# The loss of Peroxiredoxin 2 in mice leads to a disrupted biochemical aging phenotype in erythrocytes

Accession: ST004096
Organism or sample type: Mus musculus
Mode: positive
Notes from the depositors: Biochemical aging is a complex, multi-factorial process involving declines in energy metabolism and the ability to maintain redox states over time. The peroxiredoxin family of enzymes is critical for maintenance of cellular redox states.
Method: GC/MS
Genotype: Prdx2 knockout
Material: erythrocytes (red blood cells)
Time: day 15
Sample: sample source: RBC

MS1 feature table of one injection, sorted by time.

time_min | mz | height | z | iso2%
6.20 | 169.4 | 1.1e5 | - | -
6.20 | 158.2 | 7.6e4 | - | -
6.21 | 144.1 | 9.5e4 | - | -
6.21 | 98.2 | 5.8e4 | - | -
6.21 | 160.0 | 1.7e5 | - | -
6.22 | 160.5 | 1.9e5 | - | -
6.22 | 314.3 | 1.5e5 | - | -
6.22 | 96.0 | 9.1e4 | - | -
6.23 | 143.2 | 1.6e5 | - | -
6.23 | 127.1 | 8.6e4 | - | -
6.23 | 169.0 | 7.0e4 | - | -
6.23 | 133.3 | 6.6e4 | - | -
6.24 | 132.7 | 7.4e4 | - | -
6.28 | 146.3 | 9.1e4 | - | -
6.28 | 71.8 | 5.9e4 | - | -
6.29 | 283.2 | 6.3e4 | - | -
6.30 | 120.1 | 6.2e4 | - | -
6.31 | 72.3 | 1.1e5 | - | -
6.31 | 78.2 | 5.7e4 | - | -
6.32 | 205.8 | 6.3e4 | - | -
6.33 | 56.2 | 6.8e4 | - | -
6.34 | 68.6 | 6.7e4 | - | -
6.36 | 280.9 | 8.8e4 | - | -
6.36 | 206.2 | 8.4e4 | - | -
6.38 | 133.1 | 7.1e4 | - | -
6.38 | 283.1 | 6.2e4 | - | -
6.39 | 72.3 | 2.1e5 | - | -
6.40 | 149.2 | 5.9e4 | - | -
6.41 | 151.0 | 1.3e5 | - | -
6.41 | 316.1 | 1.3e5 | - | -
6.41 | 146.4 | 1.0e5 | - | -
6.41 | 178.1 | 6.3e4 | - | -
6.41 | 133.2 | 9.0e4 | - | -
6.41 | 315.1 | 6.2e4 | - | -
6.41 | 206.6 | 1.3e5 | - | -
6.41 | 120.3 | 6.3e4 | - | -
6.43 | 143.2 | 2.1e5 | - | -
6.43 | 216.2 | 1.3e5 | - | -
6.43 | 141.2 | 1.2e5 | - | -
6.43 | 76.0 | 1.1e5 | - | -
6.43 | 144.1 | 8.7e4 | - | -
6.44 | 146.0 | 6.5e4 | - | -
6.45 | 341.1 | 2.4e5 | 1 | 22
6.45 | 56.1 | 9.2e4 | - | -
6.45 | 325.1 | 8.5e4 | - | -
6.46 | 112.0 | 1.6e5 | 1 | -
6.46 | 98.1 | 1.6e5 | - | -
6.46 | 224.2 | 1.2e5 | - | -
6.46 | 192.2 | 8.6e4 | - | -
6.46 | 96.3 | 7.4e4 | - | -
6.46 | 146.4 | 6.7e4 | - | -
6.47 | 191.1 | 1.0e5 | - | -
6.47 | 209.1 | 9.8e4 | - | -
6.48 | 282.3 | 7.1e4 | - | -
6.49 | 174.2 | 2.2e5 | - | -
6.49 | 95.9 | 7.8e4 | - | -
6.49 | 175.2 | 6.3e4 | - | -
6.50 | 145.4 | 6.2e4 | - | -
6.55 | 206.5 | 1.4e5 | - | -
6.56 | 95.1 | 6.0e4 | - | -
6.56 | 189.2 | 6.0e4 | - | -
6.56 | 149.2 | 6.5e4 | - | -
6.56 | 205.4 | 6.0e4 | - | -
6.56 | 133.1 | 8.3e4 | - | -
6.56 | 56.1 | 6.3e4 | - | -
6.56 | 190.7 | 5.8e4 | - | -
6.58 | 299.1 | 1.1e5 | 1 | -
6.58 | 260.0 | 6.5e4 | - | -
6.58 | 72.6 | 2.6e5 | - | -
6.58 | 74.1 | 1.4e5 | - | -
6.59 | 120.0 | 9.7e4 | - | -
6.60 | 209.1 | 9.4e4 | - | -
6.62 | 78.3 | 6.1e4 | - | -
6.63 | 191.1 | 1.0e5 | - | -
6.64 | 466.2 | 6.6e4 | 1 | -
6.65 | 146.6 | 1.8e5 | - | -
6.67 | 68.8 | 9.8e4 | - | -
6.68 | 192.3 | 1.2e5 | - | -
6.68 | 96.1 | 7.4e4 | - | -
6.69 | 281.0 | 1.0e5 | - | -
6.69 | 132.9 | 9.3e4 | - | -
6.72 | 206.6 | 2.5e5 | - | -
6.74 | 188.2 | 5.9e4 | - | -
6.74 | 410.4 | 1.3e5 | - | -
6.74 | 298.6 | 8.5e4 | - | -
6.75 | 206.1 | 2.5e5 | - | -
6.75 | 209.1 | 2.2e5 | - | -
6.75 | 193.1 | 1.0e5 | 1 | 27
6.75 | 211.1 | 1.0e5 | - | -
6.75 | 225.3 | 9.2e4 | 1 | -
6.75 | 151.2 | 8.9e4 | - | -
6.75 | 76.1 | 8.5e4 | - | -
6.75 | 229.1 | 8.0e4 | - | -
6.75 | 185.4 | 7.4e4 | - | -
6.75 | 131.2 | 7.1e4 | - | -
6.75 | 322.2 | 6.9e4 | - | -
6.75 | 191.1 | 1.8e5 | - | -
6.75 | 168.1 | 1.2e5 | - | -
6.75 | 146.1 | 9.9e4 | - | -
6.75 | 296.1 | 9.3e4 | - | -
6.75 | 205.1 | 9.0e4 | - | -
6.75 | 149.1 | 7.3e4 | - | -
6.75 | 160.1 | 6.8e4 | - | -
6.75 | 294.1 | 6.3e4 | - | -
6.75 | 115.9 | 6.3e4 | - | -
6.75 | 150.8 | 6.0e4 | - | -
6.75 | 58.2 | 5.9e4 | - | -
6.75 | 300.4 | 5.8e4 | - | -
6.75 | 71.7 | 1.6e5 | - | -
6.76 | 59.1 | 7.4e4 | - | -
6.76 | 224.8 | 5.9e4 | - | -
6.76 | 295.2 | 2.2e5 | - | -
6.76 | 281.2 | 1.7e5 | - | -
6.76 | 282.2 | 9.9e4 | - | -
6.77 | 74.1 | 2.4e5 | - | -
6.77 | 299.1 | 1.6e5 | - | -
6.77 | 279.0 | 1.0e5 | - | -
6.77 | 221.2 | 7.2e4 | - | -
6.77 | 297.1 | 6.2e4 | - | -
6.77 | 298.1 | 7.3e4 | - | -
6.77 | 100.0 | 6.7e4 | - | -
6.78 | 70.0 | 1.8e5 | - | -
6.78 | 116.1 | 8.9e4 | - | -
6.78 | 117.1 | 8.9e4 | - | -
6.78 | 56.2 | 7.1e4 | - | -
6.78 | 70.5 | 6.9e4 | - | -
6.78 | 186.1 | 2.0e5 | - | -
6.78 | 160.1 | 1.3e5 | - | -
6.78 | 88.9 | 7.0e4 | - | -
6.78 | 145.3 | 6.9e4 | - | -
6.78 | 143.3 | 6.0e4 | - | -
6.78 | 71.1 | 5.8e4 | - | -
6.80 | 188.2 | 7.1e4 | - | -
6.80 | 299.2 | 7.0e4 | - | -
6.82 | 120.1 | 6.4e4 | - | -
6.82 | 132.9 | 8.2e4 | - | -
6.83 | 86.1 | 6.9e4 | - | -
6.87 | 96.0 | 7.9e4 | - | -
6.87 | 299.0 | 7.4e4 | - | -
6.87 | 267.1 | 7.0e4 | - | -
6.88 | 144.2 | 6.0e4 | - | -
6.90 | 203.3 | 2.6e5 | - | -
6.90 | 202.1 | 1.2e5 | - | -
6.90 | 221.2 | 1.1e5 | - | -
6.90 | 191.1 | 9.5e4 | - | -
6.90 | 146.2 | 9.4e4 | - | -
6.90 | 98.0 | 6.9e4 | - | -
6.90 | 199.8 | 6.6e4 | - | -
6.90 | 69.3 | 6.3e4 | - | -
6.90 | 278.2 | 2.6e5 | - | -
6.90 | 116.0 | 1.9e5 | - | -
6.90 | 189.1 | 1.2e5 | - | -
6.90 | 130.2 | 1.1e5 | - | -
6.90 | 132.0 | 1.1e5 | - | -
6.90 | 306.3 | 1.0e5 | - | -
6.90 | 279.4 | 9.3e4 | - | -
6.90 | 101.0 | 8.1e4 | - | -
6.90 | 102.9 | 7.8e4 | - | -
6.90 | 201.3 | 7.2e4 | - | -
6.90 | 115.0 | 7.1e4 | - | -
6.90 | 280.3 | 6.3e4 | - | -
6.90 | 119.2 | 5.7e4 | - | -
6.91 | 59.1 | 1.6e5 | - | -
6.91 | 117.1 | 1.2e5 | - | -
6.91 | 131.1 | 1.0e5 | - | -
6.91 | 114.0 | 1.0e5 | - | -
6.91 | 84.2 | 7.6e4 | - | -
6.91 | 99.1 | 6.9e4 | - | -
6.91 | 61.0 | 6.8e4 | - | -
6.91 | 239.0 | 1.6e5 | - | -
6.91 | 58.1 | 9.7e4 | - | -
6.91 | 213.2 | 8.9e4 | 1 | -
6.91 | 111.0 | 7.9e4 | - | -
6.91 | 86.0 | 7.6e4 | - | -
6.91 | 237.9 | 7.6e4 | - | -
6.91 | 85.2 | 6.5e4 | - | -
6.91 | 128.2 | 6.3e4 | - | -
6.91 | 172.1 | 5.8e4 | - | -
6.92 | 182.3 | 1.5e5 | - | -
6.92 | 70.1 | 8.1e4 | - | -
6.92 | 57.1 | 5.7e4 | - | -
6.92 | 112.7 | 9.8e4 | - | -
6.94 | 215.3 | 8.6e4 | - | -
6.94 | 76.1 | 8.3e4 | - | -
6.94 | 116.9 | 7.2e4 | - | -
6.95 | 209.1 | 9.8e4 | - | -
6.95 | 299.2 | 7.0e4 | - | -
6.95 | 221.2 | 1.4e5 | - | -
6.95 | 198.0 | 6.8e4 | 1 | -
6.97 | 206.7 | 2.3e5 | - | -
6.98 | 72.2 | 1.1e5 | - | -
6.98 | 205.6 | 5.9e4 | - | -
6.99 | 221.1 | 7.3e4 | - | -
7.00 | 209.3 | 6.7e4 | - | -
7.00 | 188.1 | 6.2e4 | - | -
7.02 | 148.0 | 6.9e4 | - | -
7.03 | 74.2 | 1.1e5 | - | -
7.03 | 172.1 | 1.9e5 | - | -
7.03 | 126.1 | 1.6e5 | 1 | -
7.03 | 100.1 | 1.3e5 | - | -
7.03 | 98.1 | 1.2e5 | - | -
7.03 | 58.1 | 1.2e5 | - | -
7.03 | 130.3 | 8.1e4 | - | -
7.03 | 133.1 | 7.3e4 | - | -
7.04 | 117.1 | 1.5e5 | - | -
7.04 | 69.0 | 1.2e5 | - | -
7.04 | 192.2 | 9.7e4 | - | -
7.04 | 115.2 | 7.8e4 | - | -
7.04 | 206.3 | 7.8e4 | - | -
7.04 | 59.1 | 6.6e4 | - | -
7.04 | 215.3 | 6.4e4 | - | -
7.04 | 145.0 | 6.0e4 | - | -
7.05 | 209.2 | 8.0e4 | - | -
7.07 | 70.1 | 6.5e4 | - | -
7.08 | 99.2 | 8.3e4 | - | -
7.08 | 145.7 | 6.1e4 | - | -
7.08 | 71.2 | 6.0e4 | - | -
7.09 | 56.1 | 1.2e5 | - | -
7.09 | 82.2 | 6.0e4 | - | -
7.09 | 113.0 | 5.9e4 | - | -
7.09 | 111.3 | 1.1e5 | - | -
7.09 | 95.8 | 9.6e4 | - | -
7.09 | 146.1 | 5.7e4 | - | -
7.10 | 96.1 | 1.0e5 | - | -
7.10 | 120.1 | 6.5e4 | - | -
7.10 | 219.2 | 2.4e5 | - | -
7.10 | 218.2 | 2.3e5 | - | -
7.10 | 220.2 | 1.1e5 | - | -
7.11 | 117.1 | 1.4e5 | - | -
7.11 | 291.3 | 8.7e4 | - | -
7.11 | 57.1 | 8.2e4 | - | -
7.11 | 145.5 | 7.2e4 | - | -
7.11 | 101.1 | 6.7e4 | - | -
7.11 | 76.1 | 6.6e4 | - | -
7.11 | 193.1 | 6.4e4 | - | -
7.11 | 100.1 | 6.3e4 | - | -
7.11 | 221.2 | 1.2e5 | - | -
7.11 | 148.1 | 9.6e4 | - | -
7.11 | 59.1 | 6.3e4 | - | -
7.13 | 282.3 | 6.2e4 | - | -
7.13 | 133.0 | 8.1e4 | - | -
7.15 | 206.7 | 2.2e5 | - | -
7.16 | 146.2 | 7.6e4 | - | -
7.18 | 146.1 | 7.1e4 | - | -
7.19 | 149.1 | 6.8e4 | - | -
7.20 | 191.2 | 8.2e4 | - | -
7.20 | 96.0 | 6.5e4 | - | -
7.21 | 74.2 | 7.3e4 | - | -
7.22 | 72.3 | 1.2e5 | - | -
7.22 | 69.2 | 7.4e4 | - | -
7.24 | 133.0 | 8.2e4 | - | -
7.24 | 192.2 | 7.7e4 | - | -
7.24 | 78.1 | 7.1e4 | - | -
7.25 | 76.1 | 9.8e4 | - | -
7.25 | 115.2 | 6.0e4 | - | -
7.26 | 191.2 | 7.8e4 | - | -
7.28 | 66.1 | 8.2e4 | - | -
7.28 | 131.1 | 6.3e4 | - | -
7.28 | 120.1 | 7.2e4 | - | -
7.29 | 205.4 | 8.1e4 | - | -
7.29 | 299.2 | 6.8e4 | - | -
7.30 | 206.6 | 1.7e5 | - | -
7.30 | 148.2 | 9.3e4 | - | -
7.31 | 58.2 | 5.9e4 | - | -
7.31 | 149.0 | 7.1e4 | - | -
7.31 | 114.2 | 5.8e4 | - | -
7.33 | 96.1 | 7.3e4 | - | -
7.35 | 74.0 | 9.5e4 | - | -
7.36 | 66.1 | 8.5e4 | - | -
7.36 | 191.1 | 7.4e4 | - | -
7.37 | 96.2 | 8.4e4 | - | -
7.39 | 156.2 | 6.0e4 | - | -
7.39 | 146.4 | 6.7e4 | - | -
7.39 | 281.2 | 1.2e5 | - | -
7.40 | 52.3 | 5.9e4 | - | -
7.40 | 131.0 | 6.3e4 | - | -
7.41 | 56.1 | 2.4e5 | - | -
7.41 | 96.0 | 1.5e5 | 1 | -
7.41 | 124.2 | 1.3e5 | - | -
7.41 | 110.1 | 1.3e5 | - | -
7.41 | 74.1 | 1.1e5 | - | -
7.41 | 69.1 | 8.8e4 | - | -
7.41 | 70.1 | 8.7e4 | - | -
7.41 | 68.1 | 7.6e4 | - | -
7.41 | 82.1 | 7.3e4 | - | -
7.41 | 59.1 | 6.3e4 | - | -
7.41 | 55.2 | 8.3e4 | - | -
7.41 | 193.0 | 7.4e4 | - | -
7.41 | 97.9 | 6.2e4 | - | -
7.44 | 146.3 | 1.1e5 | - | -
7.44 | 206.3 | 7.4e4 | - | -
7.45 | 133.2 | 7.9e4 | - | -
7.46 | 69.1 | 9.6e4 | - | -
7.47 | 192.1 | 7.4e4 | - | -
7.50 | 280.9 | 7.5e4 | - | -
7.50 | 96.1 | 7.0e4 | - | -
7.50 | 208.1 | 1.7e5 | - | -
7.51 | 206.5 | 1.5e5 | - | -
7.51 | 131.1 | 7.0e4 | - | -
7.51 | 146.7 | 1.6e5 | - | -
7.51 | 133.1 | 9.0e4 | - | -
7.51 | 191.1 | 9.6e4 | - | -
7.51 | 192.3 | 5.8e4 | - | -
7.53 | 192.1 | 6.4e4 | - | -
7.56 | 72.1 | 6.0e4 | - | -
7.58 | 73.9 | 5.9e4 | - | -
7.58 | 96.1 | 7.9e4 | - | -
7.58 | 133.0 | 6.5e4 | - | -
7.62 | 281.1 | 9.7e4 | - | -
7.63 | 193.1 | 6.4e4 | 1 | -
7.63 | 59.1 | 6.6e4 | - | -
7.64 | 206.5 | 1.3e5 | - | -
7.64 | 72.3 | 1.4e5 | - | -
7.66 | 146.3 | 1.6e5 | - | -
7.66 | 174.2 | 5.7e4 | - | -
7.66 | 191.0 | 9.9e4 | - | -
7.66 | 188.1 | 7.0e4 | - | -
7.66 | 230.1 | 5.9e4 | 1 | -
7.68 | 299.2 | 6.6e4 | 1 | -
7.68 | 76.1 | 9.6e4 | - | -
7.68 | 148.5 | 5.9e4 | - | -
7.69 | 163.0 | 2.0e5 | 1 | -
7.70 | 209.1 | 1.0e5 | - | -
7.73 | 206.2 | 9.7e4 | - | -
7.73 | 96.1 | 6.5e4 | - | -
7.74 | 72.1 | 2.4e5 | - | -
7.74 | 71.1 | 2.0e5 | - | -
7.74 | 146.7 | 1.6e5 | - | -
7.74 | 70.3 | 8.1e4 | - | -
7.74 | 193.1 | 6.5e4 | - | -
7.74 | 58.1 | 6.4e4 | - | -
7.75 | 281.1 | 1.6e5 | - | -
7.75 | 283.2 | 7.4e4 | - | -
7.75 | 326.8 | 7.3e4 | - | -
7.75 | 282.2 | 6.2e4 | - | -
7.75 | 145.8 | 6.2e4 | - | -
7.75 | 299.2 | 7.2e4 | - | -
7.77 | 146.4 | 1.1e5 | - | -
7.77 | 69.1 | 9.1e4 | - | -
7.77 | 156.1 | 7.0e4 | - | -
7.78 | 192.1 | 6.2e4 | - | -
7.80 | 177.2 | 5.8e4 | - | -
7.81 | 151.1 | 1.3e5 | - | -
7.81 | 148.1 | 1.3e5 | - | -
7.81 | 266.4 | 6.1e4 | - | -
7.82 | 101.9 | 6.4e4 | - | -
7.83 | 55.1 | 1.7e5 | - | -
7.83 | 103.1 | 1.4e5 | - | -
7.83 | 285.2 | 1.3e5 | - | -
7.83 | 56.1 | 1.2e5 | - | -
7.83 | 115.1 | 1.2e5 | - | -
7.83 | 69.1 | 1.1e5 | - | -
7.83 | 134.1 | 9.7e4 | - | -
7.83 | 168.1 | 9.5e4 | - | -
7.83 | 369.2 | 9.1e4 | - | -
7.83 | 131.1 | 8.1e4 | - | -
7.83 | 59.1 | 7.6e4 | - | -
7.83 | 70.2 | 7.4e4 | - | -
7.83 | 63.1 | 7.1e4 | - | -
7.83 | 267.1 | 7.1e4 | - | -
7.83 | 265.1 | 6.6e4 | - | -
7.83 | 205.9 | 6.5e4 | - | -
7.83 | 104.0 | 2.2e5 | - | -
7.83 | 79.1 | 1.4e5 | - | -
7.83 | 89.0 | 1.3e5 | - | -
7.83 | 76.1 | 1.2e5 | - | -
7.83 | 51.1 | 1.2e5 | - | -
7.83 | 119.2 | 1.1e5 | - | -
7.83 | 280.2 | 1.0e5 | - | -
7.83 | 106.1 | 9.3e4 | - | -
7.83 | 149.2 | 8.4e4 | - | -
7.83 | 66.1 | 7.7e4 | - | -
7.83 | 132.2 | 7.4e4 | - | -
7.83 | 116.1 | 7.1e4 | - | -
7.83 | 117.3 | 6.7e4 | - | -
7.83 | 279.6 | 6.3e4 | - | -
7.83 | 100.0 | 6.2e4 | - | -
7.83 | 118.3 | 6.2e4 | - | -
7.83 | 189.4 | 9.9e4 | - | -
7.85 | 170.2 | 1.4e5 | 1 | 16
7.87 | 119.9 | 6.0e4 | - | -
7.88 | 133.0 | 1.3e5 | - | -
7.88 | 74.4 | 1.1e5 | - | -
7.88 | 233.2 | 6.9e4 | - | -
7.88 | 189.2 | 5.9e4 | - | -
7.88 | 148.2 | 1.1e5 | - | -
7.88 | 55.1 | 6.6e4 | - | -
7.89 | 281.0 | 1.1e5 | - | -
7.89 | 206.3 | 6.7e4 | - | -
7.89 | 114.9 | 6.5e4 | - | -
7.90 | 282.2 | 6.1e4 | - | -
7.90 | 192.3 | 6.6e4 | - | -
7.91 | 149.1 | 1.0e5 | - | -
7.91 | 132.9 | 7.1e4 | - | -
7.92 | 133.1 | 6.3e4 | - | -
7.93 | 146.6 | 1.3e5 | - | -
7.95 | 209.2 | 8.6e4 | - | -
7.95 | 193.1 | 7.2e4 | - | -
7.96 | 146.4 | 1.2e5 | - | -
7.97 | 74.7 | 1.2e5 | - | -
